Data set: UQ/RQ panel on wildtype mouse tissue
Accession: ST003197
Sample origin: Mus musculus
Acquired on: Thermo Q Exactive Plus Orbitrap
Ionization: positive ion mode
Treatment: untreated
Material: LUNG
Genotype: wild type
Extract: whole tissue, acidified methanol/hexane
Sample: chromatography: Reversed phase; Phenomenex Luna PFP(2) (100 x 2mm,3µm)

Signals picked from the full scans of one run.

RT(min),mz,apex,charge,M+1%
7.76,677.478,3.1e4,-,-
7.76,969.722,3.0e4,-,-
7.76,800.569,2.9e4,-,-
7.76,645.447,2.9e4,-,-
7.76,955.728,2.8e4,-,-
7.76,954.724,2.8e4,-,-
7.76,846.618,2.8e4,-,-
7.76,856.640,2.8e4,-,-
7.76,783.581,2.6e4,-,-
7.76,916.683,2.6e4,-,-
7.76,890.634,2.5e4,-,-
7.76,658.507,2.3e4,-,-
7.79,946.721,3.0e4,-,-
7.79,769.609,2.3e4,-,-
7.82,906.659,4.1e4,-,-
7.82,807.554,2.9e4,-,-
7.82,788.605,2.3e4,-,-
7.83,647.472,4.6e4,1,55
7.83,929.706,4.6e4,-,-
7.83,800.574,3.2e4,-,-
7.83,977.690,2.4e4,-,-
7.83,782.569,2.4e4,-,-
7.84,949.654,3.9e4,-,-
7.84,796.639,2.6e4,-,-
7.84,658.509,2.5e4,-,-
7.84,755.553,2.4e4,-,-
7.85,925.700,6.0e4,-,-
7.85,731.537,4.4e4,-,-
7.85,888.761,3.2e4,-,-
7.85,829.620,3.2e4,-,-
7.85,743.417,2.9e4,-,-
7.85,970.725,2.4e4,-,-
7.86,701.409,3.1e4,-,-
7.86,734.571,2.4e4,-,-
7.87,797.621,2.8e4,-,-
7.87,786.591,2.4e4,-,-
7.88,783.572,2.7e4,-,-
7.90,947.730,3.1e4,-,-
7.90,733.556,2.4e4,-,-
7.94,671.467,3.3e4,-,-
7.95,945.730,4.6e4,-,-
7.95,833.416,2.4e4,-,-
7.96,899.724,5.8e4,-,-
7.96,889.660,5.7e4,-,-
7.96,639.336,4.7e4,-,-
7.96,932.680,4.6e4,-,-
7.96,843.683,4.2e4,1,41
7.96,701.397,3.9e4,-,-
7.96,901.686,3.8e4,-,-
7.96,677.469,3.8e4,-,-
7.96,950.651,3.2e4,-,-
7.96,968.645,2.9e4,-,-
7.96,930.687,2.9e4,-,-
7.96,829.621,2.7e4,-,-
7.96,755.566,2.5e4,-,-
7.96,797.546,2.5e4,1,46
7.96,753.497,2.4e4,-,-
7.98,621.436,5.9e4,-,-
7.98,647.462,5.3e4,-,-
7.98,855.638,5.2e4,1,77
7.98,619.431,4.9e4,-,-
7.98,929.698,4.7e4,-,-
7.98,813.623,4.7e4,-,-
7.98,837.578,4.5e4,-,-
7.98,639.352,4.5e4,-,-
7.98,649.435,4.3e4,1,49
7.98,673.488,3.9e4,-,-
7.98,629.608,3.7e4,-,-
7.98,616.626,3.6e4,-,-
7.98,959.712,3.5e4,-,-
7.98,807.558,3.5e4,-,-
7.98,900.668,3.5e4,-,-
7.98,947.714,3.4e4,-,-
7.98,675.503,3.3e4,-,-
7.98,851.568,3.2e4,-,-
7.98,788.597,3.2e4,-,-
7.98,963.729,3.1e4,-,-
7.98,955.722,3.0e4,-,-
7.98,961.705,2.9e4,-,-
7.98,786.607,2.9e4,-,-
7.98,661.445,2.8e4,-,-
7.98,979.693,2.7e4,-,-
7.98,723.474,2.6e4,-,-
7.98,609.356,2.6e4,-,-
7.98,972.739,2.5e4,-,-
7.99,814.650,4.7e4,-,-
7.99,847.625,3.2e4,-,-
8.00,947.732,3.1e4,-,-
8.00,830.640,2.6e4,-,-
8.01,783.584,2.3e4,-,-
8.02,701.410,3.0e4,-,-
8.03,737.545,2.5e4,-,-
8.03,950.660,3.4e4,-,-
8.03,811.579,3.1e4,-,-
8.03,731.531,3.5e4,-,-
8.04,638.607,2.4e4,-,-
8.04,916.692,3.3e4,-,-
8.04,837.584,3.3e4,-,-
8.04,743.418,3.2e4,-,-
8.04,942.740,3.0e4,-,-
8.04,796.640,2.7e4,-,-
8.04,783.575,2.5e4,-,-
8.04,706.491,2.5e4,-,-
8.05,649.441,4.7e4,-,-
8.05,701.397,4.4e4,-,-
8.05,952.768,4.1e4,-,-
8.05,753.494,3.1e4,-,-
8.05,661.445,2.9e4,-,-
8.05,930.189,2.7e4,-,-
8.05,737.476,2.6e4,-,-
8.05,831.627,2.5e4,-,-
8.05,629.609,3.5e4,-,-
8.05,644.372,2.6e4,-,-
8.05,647.470,5.3e4,-,-
8.05,906.660,5.0e4,-,-
8.05,639.352,4.7e4,-,-
8.05,793.549,4.0e4,-,-
8.05,635.414,3.9e4,-,-
8.05,813.611,3.9e4,-,-
8.05,961.707,3.2e4,-,-
8.05,786.599,3.0e4,-,-
8.05,947.730,3.0e4,-,-
8.05,751.499,2.8e4,-,-
8.05,903.704,2.7e4,-,-
8.05,640.587,2.7e4,-,-
8.05,672.538,2.5e4,-,-
8.05,617.497,2.3e4,-,-
8.06,872.753,3.5e4,-,-
8.06,955.736,2.9e4,-,-
8.06,968.646,2.4e4,-,-
8.06,755.556,2.3e4,-,-
8.07,969.729,2.8e4,-,-
8.07,963.713,2.5e4,-,-
8.07,930.185,2.7e4,-,-
8.08,955.723,2.7e4,-,-
8.08,631.535,4.2e4,-,-
8.08,927.187,6.0e4,1,80
8.08,639.337,5.7e4,-,-
8.08,949.664,5.4e4,1,60
8.08,953.735,5.0e4,-,-
8.08,813.622,4.9e4,-,-
8.08,967.650,4.8e4,-,-
8.08,820.602,4.6e4,-,-
8.08,944.719,4.5e4,-,-
8.08,616.626,4.5e4,-,-
8.08,785.579,4.2e4,-,-
8.08,946.728,4.1e4,1,95
8.08,629.617,3.7e4,-,-
8.08,902.685,3.7e4,-,-
8.08,847.631,3.5e4,-,-
8.08,707.481,3.5e4,-,-
8.08,833.563,3.4e4,-,-
8.08,993.659,3.3e4,-,-
8.08,888.742,3.0e4,-,-
8.08,671.465,3.0e4,-,-
8.08,766.521,3.0e4,-,-
8.08,800.570,3.0e4,-,-
8.08,645.448,2.9e4,-,-
8.08,602.600,2.8e4,-,-
8.08,973.729,2.8e4,-,-
8.08,805.572,2.6e4,-,-
8.08,830.649,2.6e4,-,-
8.08,821.592,2.5e4,-,-
8.08,646.623,2.3e4,-,-
8.08,801.466,2.3e4,-,-
8.08,972.745,2.3e4,-,-
8.08,650.435,2.3e4,-,-
8.08,961.697,2.5e4,-,-
8.08,877.574,2.5e4,1,66
8.09,798.675,2.3e4,-,-
8.09,639.351,4.3e4,-,-
8.09,851.584,2.7e4,-,-
8.09,811.581,2.7e4,-,-
8.09,758.590,2.5e4,-,-
8.09,753.494,2.4e4,-,-
8.10,731.534,3.7e4,-,-
8.10,942.728,3.3e4,-,-
8.10,807.556,2.9e4,1,35
8.10,797.645,2.8e4,-,-
8.10,952.765,3.6e4,-,-
8.10,705.504,2.5e4,-,-
8.10,971.743,2.5e4,1,87
8.10,688.524,2.5e4,-,-
8.11,853.594,2.8e4,1,52
8.11,758.581,2.5e4,-,-
8.11,903.617,2.3e4,-,-
8.11,849.592,2.3e4,-,-
8.11,647.473,5.1e4,1,53
8.11,649.440,5.2e4,-,-
8.11,929.687,4.9e4,-,-
8.11,759.579,4.0e4,-,-
8.11,901.696,3.9e4,-,-
8.11,827.605,3.8e4,-,-
8.11,829.627,3.7e4,-,-
8.11,743.435,3.6e4,-,-
8.11,817.591,3.5e4,-,-
8.11,890.643,2.9e4,-,-
8.11,970.738,2.7e4,-,-
8.11,833.417,2.5e4,-,-
8.11,804.593,2.5e4,-,-
